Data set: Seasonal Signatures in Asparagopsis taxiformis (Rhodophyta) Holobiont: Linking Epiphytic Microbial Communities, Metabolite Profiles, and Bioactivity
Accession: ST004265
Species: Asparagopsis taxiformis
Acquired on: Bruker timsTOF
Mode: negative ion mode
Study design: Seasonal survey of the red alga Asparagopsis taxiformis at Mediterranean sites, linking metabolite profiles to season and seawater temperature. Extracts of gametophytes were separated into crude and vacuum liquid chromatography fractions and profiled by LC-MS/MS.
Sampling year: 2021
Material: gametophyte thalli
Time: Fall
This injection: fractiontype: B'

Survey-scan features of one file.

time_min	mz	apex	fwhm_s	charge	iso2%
12.25	588.7951	1.3e3	13	-	-
12.27	375.8702	2.7e3	24	-	-
12.27	166.9574	1.8e3	38	-	-
12.27	375.8553	1.8e3	24	-	-
12.27	641.7780	1.8e3	25	-	-
12.27	456.8046	1.5e3	22	-	-
12.28	310.9354	2.4e3	32	-	-
12.28	335.8999	1.6e3	21	-	-
12.30	270.9427	2.2e3	44	-	-
12.30	410.8625	1.5e3	23	-	-
12.30	596.7841	1.4e3	20	-	-
12.32	396.8618	2.5e3	26	-	-
12.32	608.7914	1.4e3	15	-	-
12.33	564.7915	2.6e3	32	-	-
12.33	348.8895	1.7e3	28	-	-
12.33	402.8675	1.6e3	21	-	-
12.33	429.8480	1.6e3	11	-	-
12.35	555.8090	1.8e3	16	-	-
12.35	482.8309	1.6e3	10	-	-
12.35	323.8841	1.6e3	12	-	-
12.35	556.7966	1.5e3	9	-	-
12.35	604.7833	1.3e3	10	-	-
12.37	376.8658	2.0e3	25	-	-
12.37	498.8185	1.5e3	9	-	-
12.37	638.7720	1.2e3	7	-	-
12.39	446.8404	1.5e3	12	-	-
12.39	385.8711	1.3e3	6	-	-
12.42	470.8337	1.5e3	15	-	-
12.42	133.0142	1.2e3	12	-	-
12.44	458.8271	2.9e3	47	-	-
12.44	476.8367	2.5e3	28	-	-
12.44	198.9367	2.2e3	39	-	-
12.44	670.7556	2.0e3	30	-	-
12.44	220.9186	1.3e3	6	-	-
12.47	304.9011	2.6e3	31	-	-
12.47	404.8533	1.3e3	19	-	-
12.52	472.8190	1.5e3	15	-	-
12.52	452.8186	1.3e3	13	-	-
12.54	406.8484	1.5e3	25	-	-
12.54	386.8471	1.5e3	21	-	-
12.56	220.9182	1.2e3	7	-	-
12.59	330.8803	2.7e3	39	-	-
12.61	402.8331	1.2e3	8	-	-
12.64	158.9440	2.5e3	88	-	-
12.64	340.8775	1.6e3	32	-	-
12.66	424.8163	1.5e3	30	-	-
12.69	440.8174	1.3e3	12	-	-
12.71	482.7969	1.3e3	15	-	-
12.75	220.9000	2.3e3	60	-	-
12.75	388.8395	1.5e3	33	-	-
12.78	300.8848	2.6e3	65	-	-
12.83	216.9287	1.6e3	33	-	-
12.87	504.7787	1.2e3	7	-	-
12.88	198.9180	2.2e3	55	-	-
12.88	174.9470	2.1e3	38	-	-
12.88	300.8675	1.8e3	47	-	-
12.90	398.8431	1.5e3	30	-	-
12.92	340.8589	2.0e3	50	-	-
12.92	196.8956	1.7e3	29	-	-
12.94	384.8229	1.5e3	34	-	-
12.95	133.0142	1.4e3	35	-	-
12.97	442.8083	1.5e3	36	-	-
12.97	440.8183	1.1e3	7	-	-
13.00	460.8125	1.4e3	38	-	-
13.02	194.9463	1.5e3	10	-	-
13.04	420.8249	1.8e3	54	-	-
13.06	318.8770	2.3e3	49	-	-
13.06	278.8844	1.7e3	36	-	-
13.07	362.8406	1.6e3	36	-	-
13.12	369.8358	1.2e3	20	-	-
13.16	172.9580	1.7e3	46	-	-
13.18	256.9025	2.5e3	37	-	-
13.19	158.9252	1.6e3	28	-	-
13.31	388.8389	1.2e3	12	-	-
13.35	176.8953	1.4e3	26	-	-
13.48	198.9363	1.7e3	37	-	-
13.52	436.8435	2.3e3	27	-	-
13.52	420.1871	1.6e3	4	-	-
13.54	304.9008	1.5e3	23	-	-
13.59	458.8262	1.5e3	20	-	-
13.68	376.9065	1.7e3	30	-	-
13.68	172.8432	1.5e3	9	-	-
13.70	472.9885	1.4e3	5	-	-
13.70	343.0630	1.3e3	5	-	-
13.72	407.0162	2.0e3	7	-	-
13.72	512.9810	2.0e3	9	-	-
13.72	447.0086	1.6e3	5	-	-
13.76	355.1503	2.7e3	5	-	-
13.79	204.9707	1.4e3	26	-	-
13.80	246.9425	1.6e3	20	-	-
13.82	416.8419	3.1e3	33	-	-
13.82	612.7967	1.7e3	21	-	-
13.82	347.8867	1.6e3	18	-	-
13.82	458.8269	1.5e3	7	-	-
13.82	522.8067	1.1e3	9	-	-
13.84	350.8394	1.7e3	13	-	-
13.84	434.8551	1.4e3	11	-	-
13.85	506.8322	3.0e3	25	-	-
13.85	456.8345	2.7e3	28	-	-
13.85	284.8677	1.8e3	34	-	-
13.85	270.9426	1.6e3	28	-	-
13.85	176.8954	1.2e3	15	-	-
13.87	286.8908	2.3e3	52	-	-
13.87	546.8250	1.4e3	17	-	-
13.89	392.8552	2.0e3	20	-	-
13.89	184.9681	1.4e3	17	-	-
13.92	352.8630	2.4e3	55	-	-
13.94	265.1481	3.2e3	5	-	-
13.99	166.9575	2.3e3	43	-	-
13.99	171.1390	1.8e3	4	-	-
14.01	180.9262	2.0e3	40	-	-
14.06	156.9211	1.4e3	22	-	-
14.15	339.2003	3.0e3	5	-	-
14.18	274.1814	1.7e3	4	-	-
14.23	443.1416	1.9e3	33	-	-
14.23	383.1750	1.2e3	7	-	-
14.28	366.1655	2.5e3	32	-	-
14.30	469.2388	1.9e3	43	-	-
14.32	343.2676	1.7e3	26	-	-
14.34	184.8637	2.1e3	33	-	-
14.34	240.0790	1.5e3	26	-	-
14.34	367.1645	1.5e3	26	-	-
14.34	429.2131	1.0e3	7	-	-
14.35	172.8430	2.8e3	45	-	-
14.35	156.9549	1.8e3	48	-	-
14.35	816.5902	1.5e3	8	-	-
14.37	700.3244	1.4e3	15	-	-
14.39	701.5933	1.9e3	30	-	-
14.39	116.9725	1.5e3	23	-	-
14.40	453.2706	2.9e3	28	-	-
14.40	519.3905	2.4e3	24	-	-
14.40	815.5880	2.2e3	35	-	-
14.40	755.5672	1.4e3	28	-	-
14.42	419.1516	2.0e3	20	-	-
14.42	216.8328	1.4e3	25	-	-
14.44	225.1861	3.2e3	5	-	-
14.44	617.4821	2.2e3	27	-	-
14.44	702.5985	1.5e3	24	-	-
14.44	170.8451	1.4e3	28	-	-
14.44	687.5786	1.1e3	7	-	-
14.46	409.2651	2.8e3	38	-	-
14.46	467.2313	2.6e3	34	-	-
14.46	449.2945	1.7e3	19	-	-
14.46	116.9623	1.6e3	31	-	-
14.46	327.1796	1.6e3	23	-	-
14.47	429.2473	3.2e3	44	-	-
14.47	100.9336	2.2e3	33	-	-
14.47	312.2908	1.6e3	27	-	-
14.49	533.3516	2.8e3	33	1	-
14.49	213.1861	2.7e3	7	-	-
14.49	119.9471	1.3e3	14	-	-
14.51	718.3146	2.8e3	40	-	-
14.51	375.2936	2.4e3	32	-	-
14.51	534.4089	2.0e3	31	-	-
14.51	468.2888	2.0e3	34	-	-
14.51	678.5519	1.6e3	25	-	-
14.52	740.6408	1.1e3	6	-	-
14.54	172.9580	3.0e3	38	-	-
14.54	446.2415	1.5e3	19	-	-
14.58	677.5496	2.9e3	30	-	-
14.58	641.5728	2.3e3	29	-	-
14.59	690.2829	2.5e3	28	-	-
14.59	221.0674	1.7e3	41	-	-
14.59	299.0441	1.2e3	10	-	-
14.61	679.5486	1.7e3	23	-	-
14.65	239.2021	2.9e3	7	-	-
14.65	465.2244	1.7e3	22	-	-
14.69	681.6228	2.5e3	47	-	-
14.74	248.8950	1.4e3	13	-	-
14.84	354.8591	1.3e3	11	-	-
